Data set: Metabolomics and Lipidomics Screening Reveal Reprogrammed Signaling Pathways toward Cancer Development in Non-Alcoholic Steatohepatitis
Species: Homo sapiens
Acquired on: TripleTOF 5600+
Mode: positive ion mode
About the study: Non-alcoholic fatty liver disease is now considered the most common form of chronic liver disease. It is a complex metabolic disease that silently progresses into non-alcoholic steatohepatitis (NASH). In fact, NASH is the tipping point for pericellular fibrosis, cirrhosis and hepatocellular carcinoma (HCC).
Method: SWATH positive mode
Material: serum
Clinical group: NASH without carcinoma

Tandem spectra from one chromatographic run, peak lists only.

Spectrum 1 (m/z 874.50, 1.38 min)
peakList = {203.0524: 100, 216.9238: 25, 219.0272: 23, 226.9509: 25, 232.8962: 16, 280.0926: 29, 383.1158: 52, 684.5896: 12, 694.6152: 14, 696.6152: 12, 702.6472: 15, 708.6285: 12, 716.6462: 13, 718.6345: 15, 720.7023: 12, 722.7014: 13, 760.6069: 12, 762.5998: 13, 790.6611: 12, 800.5001: 13, 802.5136: 17, 808.5306: 14, 810.5279: 12, 812.5305: 13, 820.5545: 13, 824.5275: 12, 830.5859: 15, 850.6451: 15, 852.6339: 11, 854.6113: 16, 856.5876: 13, 860.6765: 18, 864.6197: 23, 866.6296: 20, 868.6743: 16, 872.6432: 13}

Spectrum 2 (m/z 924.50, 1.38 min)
peakList = {203.0522: 100, 204.0561: 13, 216.9223: 21, 219.0259: 26, 226.9523: 20, 232.8970: 17, 280.0914: 22, 383.1172: 58, 728.6575: 14, 738.6819: 13, 748.6890: 13, 770.6389: 11, 780.6506: 11, 782.6292: 14, 784.6346: 13, 794.6639: 13, 796.6557: 13, 800.5056: 14, 802.4962: 15, 810.5396: 12, 812.5234: 13, 814.4997: 14, 834.5754: 11, 836.6052: 11, 900.5827: 11, 902.5563: 10, 904.5768: 19, 906.6051: 18, 908.5972: 22, 910.5959: 13, 912.5756: 13, 914.5624: 12, 916.5971: 26, 918.6332: 14, 920.6409: 12, 922.5762: 14}

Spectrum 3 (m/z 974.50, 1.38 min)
peakList = {203.0534: 100, 216.9243: 22, 219.0280: 26, 226.9524: 22, 232.8976: 15, 280.0932: 26, 383.1163: 54, 772.6319: 13, 780.6771: 14, 784.6545: 15, 786.6352: 16, 792.6635: 14, 828.5886: 14, 830.5968: 13, 832.5835: 15, 834.5544: 17, 836.5614: 18, 838.6031: 20, 842.6122: 14, 844.5930: 16, 846.5834: 13, 848.6138: 20, 850.6235: 18, 854.6226: 13, 862.6531: 14, 872.6691: 14, 954.5510: 23, 956.5585: 31, 958.5350: 22, 960.5506: 17, 962.5195: 22, 964.5883: 27, 966.5496: 17, 968.5501: 25, 970.5392: 21, 972.5720: 23}

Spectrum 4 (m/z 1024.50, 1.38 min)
peakList = {203.0546: 97, 216.9229: 27, 219.0289: 37, 226.9539: 27, 232.8960: 20, 280.0941: 36, 383.1168: 100, 384.1215: 16, 760.6186: 16, 768.6260: 16, 808.5329: 18, 822.5426: 15, 828.6077: 15, 834.5713: 18, 838.6298: 18, 842.6314: 16, 846.6348: 17, 848.6446: 19, 854.6104: 18, 864.6148: 21, 870.6581: 19, 884.5870: 15, 890.5496: 15, 893.5907: 15, 900.5683: 14, 954.5269: 15, 1004.4729: 16, 1006.4794: 20, 1007.5503: 14, 1010.5010: 16, 1012.4704: 19, 1014.4915: 31, 1016.4984: 21, 1020.4572: 24, 1022.5190: 22, 1024.5120: 23}

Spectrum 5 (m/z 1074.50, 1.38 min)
peakList = {104.1081: 13, 203.0548: 100, 204.0570: 17, 216.9260: 10, 219.0278: 28, 226.9532: 12, 232.8989: 12, 280.0955: 17, 383.1166: 67, 804.4976: 13, 820.6588: 10, 836.5685: 9, 896.5815: 12, 898.5857: 10, 902.5966: 11, 932.5912: 12, 1024.5608: 10, 1028.5432: 12, 1050.5391: 10, 1052.4194: 11, 1052.5679: 20, 1054.4431: 9, 1054.5708: 15, 1055.5767: 11, 1056.6118: 15, 1058.5045: 11, 1059.5471: 12, 1060.4270: 13, 1060.5624: 17, 1062.6104: 12, 1064.4370: 10, 1067.5614: 13, 1070.4467: 16, 1071.5156: 10, 1072.4662: 13, 1072.5837: 10}

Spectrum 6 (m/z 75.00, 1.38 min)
peakList = {59.0607: 100, 60.0616: 8, 61.0399: 18, 69.0335: 3}

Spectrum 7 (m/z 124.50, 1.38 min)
peakList = {56.0492: 6, 58.0642: 93, 59.0715: 49, 60.0797: 40, 64.0146: 5, 80.9468: 18, 81.0322: 3, 81.0520: 3, 82.9435: 5, 84.0799: 11, 90.9763: 5, 96.0774: 23, 104.1057: 40, 105.1096: 5, 118.0851: 100, 119.0877: 16}

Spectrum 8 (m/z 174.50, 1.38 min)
peakList = {58.0647: 7, 59.0711: 4, 60.0550: 17, 61.0268: 5, 69.0321: 9, 70.0641: 90, 71.0667: 6, 80.9468: 31, 81.0327: 5, 82.9440: 15, 84.0801: 11, 85.0274: 28, 90.9753: 23, 95.0583: 9, 96.0671: 5, 97.0272: 6, 110.0701: 19, 116.0697: 28, 118.0852: 100, 119.0873: 7, 127.0377: 14, 130.0953: 18, 134.0190: 5, 138.0497: 8, 140.0674: 9, 145.0479: 18, 151.0477: 5, 152.0298: 4, 153.1063: 4, 156.0417: 11, 156.0765: 5, 157.0938: 5, 158.0906: 14, 159.0778: 6, 163.0583: 11, 170.0936: 4}

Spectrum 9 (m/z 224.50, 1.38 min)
peakList = {80.9477: 58, 82.9447: 18, 90.9771: 32, 96.9222: 10, 98.9192: 5, 104.1071: 11, 104.9926: 33, 116.9936: 6, 120.0038: 3, 134.0209: 4, 135.0049: 5, 140.0690: 5, 143.0319: 7, 150.0143: 5, 158.9656: 8, 164.0318: 5, 165.0147: 5, 169.9888: 3, 177.0619: 4, 191.0421: 9, 191.0787: 4, 201.0773: 4, 202.0704: 10, 203.0535: 100, 204.0580: 52, 205.0614: 24, 219.0286: 11, 219.0847: 6, 220.0687: 3}

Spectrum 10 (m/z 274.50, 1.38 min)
peakList = {80.9465: 100, 82.9441: 28, 86.0960: 14, 90.9756: 18, 96.9207: 11, 104.1060: 54, 104.9913: 45, 116.9921: 10, 118.0854: 4, 120.0029: 4, 124.9998: 9, 135.0033: 23, 138.9069: 4, 140.0680: 11, 149.0237: 7, 150.0139: 8, 158.9646: 5, 164.0298: 5, 165.0139: 33, 184.0744: 4, 191.0412: 6, 203.0528: 82, 204.0580: 18, 205.0616: 5, 206.8966: 6, 214.0074: 5, 216.9229: 9, 218.9227: 5, 219.0843: 7, 221.0191: 100, 222.0235: 15, 223.0242: 4, 225.0358: 29, 226.9520: 6, 236.9951: 9, 258.1113: 17}

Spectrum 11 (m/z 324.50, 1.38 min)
peakList = {80.9468: 35, 82.9439: 15, 90.9756: 15, 96.9209: 8, 104.1061: 6, 104.9911: 9, 120.0026: 3, 134.0179: 10, 138.9056: 5, 140.0673: 39, 140.9022: 8, 148.9345: 5, 150.0121: 9, 158.9632: 12, 162.9501: 7, 164.0283: 8, 164.9211: 4, 169.9848: 5, 172.9785: 12, 191.0392: 13, 191.0737: 5, 203.0516: 100, 204.0556: 19, 205.0571: 4, 206.8947: 7, 208.8888: 4, 216.9222: 19, 218.9200: 8, 219.0256: 6, 219.0805: 6, 220.0645: 3, 221.0182: 28, 232.9996: 5, 280.0913: 44, 281.0960: 4, 301.1408: 5}

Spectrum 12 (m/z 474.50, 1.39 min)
peakList = {80.9470: 22, 96.9207: 12, 150.0123: 12, 158.9642: 17, 164.0300: 15, 191.0411: 21, 196.8654: 17, 198.8623: 15, 203.0537: 47, 206.8952: 36, 208.8920: 27, 216.9236: 100, 218.9212: 42, 219.0840: 15, 220.0693: 11, 221.0197: 18, 222.8704: 15, 226.9532: 44, 230.9404: 12, 232.8990: 26, 234.8947: 12, 254.8251: 13, 256.8230: 18, 274.8805: 19, 276.8781: 12, 280.0936: 64, 288.8975: 19, 290.8951: 15, 298.9277: 16, 312.7852: 10, 314.7814: 17, 316.7792: 12, 318.9724: 15, 342.8687: 11, 352.8981: 15, 467.1021: 17}

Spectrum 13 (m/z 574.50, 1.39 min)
peakList = {80.9469: 15, 134.0190: 17, 150.0128: 22, 164.0296: 18, 191.0420: 39, 196.8654: 28, 198.8632: 24, 203.0543: 29, 206.8957: 41, 208.8918: 29, 216.9240: 100, 218.9203: 39, 219.0831: 26, 220.0693: 18, 221.0197: 16, 222.8708: 15, 226.9523: 42, 232.8984: 31, 254.8249: 33, 256.8220: 46, 258.8191: 25, 264.8543: 29, 266.8508: 23, 280.0944: 87, 372.7386: 19, 374.7344: 15, 382.7696: 22, 384.7672: 15, 390.8019: 24, 392.7973: 28, 394.7958: 21, 400.8289: 26, 402.8261: 23, 404.8186: 14, 458.7851: 16, 460.7862: 18}

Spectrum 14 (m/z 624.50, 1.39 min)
peakList = {191.0414: 15, 196.8650: 9, 198.8611: 9, 203.0518: 100, 204.0552: 11, 206.8928: 20, 208.8897: 13, 216.9228: 46, 218.9194: 16, 219.0260: 12, 226.9508: 18, 232.8967: 14, 254.8228: 14, 256.8206: 23, 258.8158: 11, 264.8511: 13, 266.8488: 15, 274.8799: 8, 280.0919: 33, 280.8494: 9, 288.8948: 7, 342.8688: 7, 383.1140: 22, 390.8001: 7, 392.7946: 9, 400.8264: 10, 402.8196: 7, 450.7566: 9, 458.7843: 7, 460.7836: 9, 462.7745: 8, 468.8134: 8, 470.8142: 8, 482.8290: 8, 484.8199: 8, 615.1375: 12}

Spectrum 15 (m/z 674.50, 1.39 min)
peakList = {191.0404: 14, 203.0522: 100, 204.0550: 10, 206.8947: 13, 216.9235: 50, 218.9206: 19, 219.0255: 17, 219.0835: 10, 226.9510: 28, 232.8967: 20, 234.8936: 9, 254.8228: 12, 256.8204: 16, 264.8516: 12, 266.8494: 10, 280.0917: 40, 342.8694: 10, 383.1128: 30, 390.7952: 12, 392.7959: 15, 400.8252: 15, 402.8216: 19, 410.8557: 14, 412.8520: 9, 416.8012: 12, 470.8095: 9, 478.8448: 10, 484.8022: 10, 508.7109: 9, 518.7332: 12, 520.7359: 11, 528.7697: 12, 530.7641: 9, 536.7927: 9, 538.8000: 10, 654.7156: 10}

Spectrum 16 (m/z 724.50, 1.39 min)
peakList = {191.0415: 8, 203.0529: 100, 204.0580: 12, 206.8945: 8, 216.9237: 38, 219.0302: 21, 219.0838: 9, 226.9518: 22, 232.8965: 16, 256.8212: 8, 266.8515: 7, 280.0931: 30, 342.8652: 8, 383.1178: 34, 390.7995: 11, 392.7976: 13, 394.7924: 10, 400.8285: 14, 402.8265: 16, 408.7729: 9, 410.8564: 10, 460.7840: 8, 518.7363: 7, 528.7767: 11, 538.8038: 10, 544.7474: 9, 566.6735: 8, 586.7273: 8, 594.7564: 7, 596.7598: 8, 610.7663: 7, 702.6498: 7, 712.6865: 9, 714.6796: 10, 716.6519: 7, 722.7081: 10}

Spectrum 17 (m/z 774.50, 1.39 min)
peakList = {203.0518: 100, 204.0558: 16, 216.9224: 18, 219.0262: 18, 226.9516: 11, 232.8967: 11, 280.0917: 18, 383.1153: 35, 384.1182: 8, 390.7966: 6, 392.7938: 8, 400.8260: 7, 402.8229: 8, 450.7528: 6, 518.7421: 7, 576.6962: 8, 578.6963: 7, 586.7261: 11, 588.7230: 8, 590.7032: 6, 592.6756: 6, 594.7464: 8, 598.7520: 7, 600.7180: 6, 602.7123: 7, 610.7562: 6, 612.7485: 8, 634.6544: 6, 646.6796: 6, 654.7144: 6, 760.6083: 7, 762.5923: 9, 764.5912: 6, 768.6108: 6, 770.6306: 10, 772.6313: 11}

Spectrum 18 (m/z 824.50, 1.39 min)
peakList = {203.0532: 100, 204.0583: 11, 216.9232: 19, 219.0283: 21, 226.9528: 14, 232.8969: 9, 280.0933: 18, 383.1172: 45, 384.1177: 8, 392.7966: 8, 400.8275: 7, 402.8240: 7, 634.6591: 8, 636.6611: 7, 638.6440: 7, 640.6226: 8, 642.6840: 9, 644.6876: 12, 646.6816: 12, 648.6690: 8, 654.7193: 9, 658.6849: 9, 660.6705: 7, 662.6723: 7, 668.7101: 8, 670.7074: 7, 694.6254: 7, 770.6407: 7, 802.4991: 8, 804.6736: 7, 806.6636: 8, 810.5154: 9, 812.5207: 10, 818.5601: 9, 820.5627: 9, 822.5626: 8}

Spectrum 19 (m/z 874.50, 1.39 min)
peakList = {203.0518: 100, 204.0528: 8, 216.9214: 19, 219.0266: 24, 226.9504: 18, 232.8967: 10, 280.0903: 21, 383.1159: 50, 384.1178: 10, 682.5806: 9, 684.5799: 10, 692.6126: 8, 696.6163: 10, 702.6433: 10, 712.6799: 9, 714.6706: 10, 716.6518: 13, 718.6320: 10, 726.6816: 10, 734.6931: 8, 770.6299: 9, 788.6498: 9, 792.6805: 8, 804.4890: 9, 808.5220: 9, 814.5168: 9, 822.5520: 8, 828.5817: 11, 830.5933: 12, 852.6191: 15, 854.5939: 13, 857.6041: 8, 858.6690: 14, 860.6866: 10, 864.6573: 8, 868.6516: 12}

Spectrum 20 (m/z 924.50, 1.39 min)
peakList = {203.0550: 100, 204.0603: 10, 216.9252: 20, 219.0302: 21, 219.0828: 9, 226.9540: 19, 232.8998: 13, 280.0959: 20, 383.1185: 56, 384.1234: 10, 656.7254: 9, 726.6912: 11, 732.7293: 12, 736.7125: 11, 740.5688: 9, 778.6204: 10, 782.6592: 11, 792.4796: 8, 794.6674: 15, 796.6461: 9, 798.6831: 9, 802.5034: 10, 804.6871: 10, 808.5344: 12, 812.5221: 9, 814.5187: 10, 816.5189: 9, 864.6335: 9, 900.5914: 11, 906.6063: 16, 908.6152: 14, 912.5579: 11, 914.5842: 20, 916.6280: 19, 918.6306: 20, 920.6441: 14}

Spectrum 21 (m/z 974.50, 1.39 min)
peakList = {203.0548: 100, 216.9258: 29, 219.0289: 29, 226.9556: 24, 232.8969: 15, 280.0959: 30, 383.1180: 71, 782.6839: 17, 786.6287: 16, 790.6950: 15, 796.6705: 17, 814.5574: 15, 828.5938: 18, 830.6032: 17, 832.5919: 21, 834.5861: 19, 836.5756: 19, 842.5735: 24, 844.6007: 18, 846.6050: 19, 852.6333: 17, 854.6214: 22, 856.6011: 20, 874.6383: 15, 952.4911: 17, 954.5422: 17, 956.5388: 25, 958.5374: 22, 960.5284: 18, 962.5461: 27, 964.5300: 16, 964.5864: 15, 966.5630: 31, 968.5583: 20, 969.6319: 16, 970.5396: 17}

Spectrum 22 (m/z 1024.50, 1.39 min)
peakList = {104.1077: 18, 203.0549: 100, 216.9252: 30, 219.0290: 28, 219.0845: 21, 226.9546: 31, 232.8989: 20, 280.0950: 42, 383.1196: 49, 808.4487: 20, 826.5370: 23, 834.5641: 19, 887.6273: 21, 890.5607: 22, 894.5781: 19, 904.5681: 21, 906.6041: 18, 914.6019: 18, 918.6361: 25, 934.5900: 18, 1001.5938: 33, 1002.4773: 24, 1002.6219: 21, 1004.4639: 20, 1004.6036: 23, 1006.4971: 26, 1008.4430: 23, 1010.6268: 22, 1011.6307: 20, 1012.4929: 27, 1013.5773: 18, 1014.4977: 39, 1015.5598: 19, 1018.4933: 19, 1020.4989: 38, 1022.5095: 42}

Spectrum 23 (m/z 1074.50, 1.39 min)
peakList = {203.0523: 100, 216.9216: 24, 219.0268: 36, 226.9509: 30, 232.8924: 20, 280.0907: 36, 383.1159: 81, 792.6975: 17, 802.4841: 19, 810.5336: 19, 812.5305: 23, 871.6223: 19, 881.6274: 17, 892.5575: 17, 909.6292: 18, 918.5786: 18, 932.5980: 20, 950.5732: 19, 1020.5844: 20, 1050.5444: 25, 1051.5430: 26, 1054.5688: 32, 1056.5505: 32, 1057.5635: 24, 1058.4797: 20, 1060.5238: 34, 1062.5858: 35, 1064.4535: 27, 1066.4894: 20, 1067.5385: 23, 1068.3859: 19, 1069.5680: 19, 1070.4409: 28, 1071.0227: 18, 1071.5157: 25, 1072.4504: 56}

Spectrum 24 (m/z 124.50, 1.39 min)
peakList = {56.0488: 6, 57.8890: 3, 58.0647: 100, 59.0721: 58, 60.0808: 39, 64.0150: 4, 80.9477: 15, 82.9451: 5, 83.0212: 4, 84.0451: 9, 84.0808: 9, 90.9772: 4, 96.0788: 18, 104.1067: 45, 105.1104: 6, 118.0858: 98, 119.0899: 19}

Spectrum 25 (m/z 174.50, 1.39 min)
peakList = {58.0663: 9, 59.0713: 11, 60.0565: 8, 69.0346: 10, 70.0662: 52, 80.9488: 17, 81.0367: 4, 82.9457: 6, 84.0826: 7, 85.0297: 20, 90.9781: 12, 95.0615: 5, 97.0299: 6, 110.0723: 11, 116.0720: 13, 118.0876: 100, 119.0910: 8, 127.0402: 11, 130.0953: 9, 140.0697: 7, 145.0511: 15, 156.0437: 6, 158.0948: 8, 159.0778: 3, 162.0748: 3, 163.0610: 13}

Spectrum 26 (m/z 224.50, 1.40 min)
peakList = {80.9484: 40, 82.9456: 15, 90.9776: 24, 96.9226: 7, 98.9203: 4, 104.1084: 6, 104.9930: 25, 116.9942: 5, 134.0203: 3, 135.0040: 4, 140.0694: 5, 143.0320: 6, 150.0157: 4, 158.9662: 6, 164.0311: 6, 165.0167: 5, 177.0617: 3, 191.0431: 7, 202.0693: 6, 203.0539: 100, 204.0584: 50, 205.0618: 22, 219.0271: 9, 219.0839: 5, 220.0733: 4}

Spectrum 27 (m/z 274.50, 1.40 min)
peakList = {80.9482: 100, 82.9460: 28, 86.0975: 12, 90.9776: 19, 96.9227: 13, 98.9193: 4, 104.1079: 47, 104.9928: 51, 116.9930: 13, 120.0045: 5, 120.9669: 4, 125.0006: 10, 135.0044: 27, 140.0699: 19, 149.0248: 8, 150.0164: 8, 158.9656: 5, 164.0312: 7, 164.9273: 4, 165.0149: 35, 184.0751: 5, 191.0428: 6, 203.0541: 96, 204.0577: 24, 205.0591: 7, 206.8959: 6, 214.0070: 5, 216.9254: 11, 219.0844: 6, 220.0683: 4, 221.0202: 91, 222.0237: 13, 225.0361: 35, 226.9525: 4, 236.9951: 5, 258.1125: 16}

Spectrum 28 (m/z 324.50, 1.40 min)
peakList = {80.9479: 31, 82.9459: 12, 90.9776: 14, 96.9227: 5, 104.9932: 8, 120.0038: 3, 134.0197: 9, 138.9070: 7, 140.0698: 36, 140.9043: 7, 148.9364: 3, 150.0145: 10, 158.9660: 12, 162.9512: 7, 164.0306: 8, 169.9874: 5, 172.9812: 13, 191.0432: 12, 191.0760: 5, 203.0538: 100, 204.0580: 17, 205.0591: 4, 206.8941: 6, 208.8923: 3, 214.0091: 3, 216.9244: 15, 218.9219: 6, 219.0285: 6, 219.0845: 5, 220.0689: 4, 221.0220: 21, 222.9729: 4, 233.0024: 6, 280.0942: 33, 301.1426: 5}

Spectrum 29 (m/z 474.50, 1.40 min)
peakList = {80.9482: 23, 82.9460: 11, 90.9777: 12, 96.9228: 12, 134.0205: 10, 150.0143: 12, 158.9658: 16, 164.0312: 17, 191.0423: 26, 196.8659: 15, 198.8643: 15, 203.0543: 69, 206.8957: 31, 208.8925: 21, 216.9245: 100, 218.9223: 34, 219.0852: 18, 220.0697: 10, 221.0201: 16, 222.8722: 15, 225.0369: 18, 226.9541: 36, 230.9402: 11, 232.9006: 23, 254.8263: 11, 256.8240: 15, 274.8849: 14, 276.8801: 12, 280.0948: 57, 288.8992: 15, 290.8947: 14, 298.9285: 15, 314.7819: 15, 316.7762: 10, 318.9737: 17, 467.1032: 11}

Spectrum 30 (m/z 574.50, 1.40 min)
peakList = {80.9477: 17, 134.0202: 19, 150.0147: 24, 164.0309: 21, 191.0430: 41, 196.8671: 29, 198.8638: 33, 203.0540: 34, 206.8955: 46, 208.8925: 31, 216.9246: 100, 218.9227: 36, 219.0851: 30, 220.0701: 24, 221.0229: 17, 226.9538: 43, 232.8997: 33, 254.8265: 35, 256.8221: 48, 258.8192: 24, 264.8543: 29, 266.8513: 29, 280.0952: 91, 376.9337: 19, 378.9278: 18, 380.7706: 15, 382.7702: 21, 384.7651: 16, 390.7979: 23, 392.7984: 34, 394.7910: 23, 400.8276: 28, 402.8257: 23, 406.7891: 16, 410.8580: 16, 416.8134: 16}
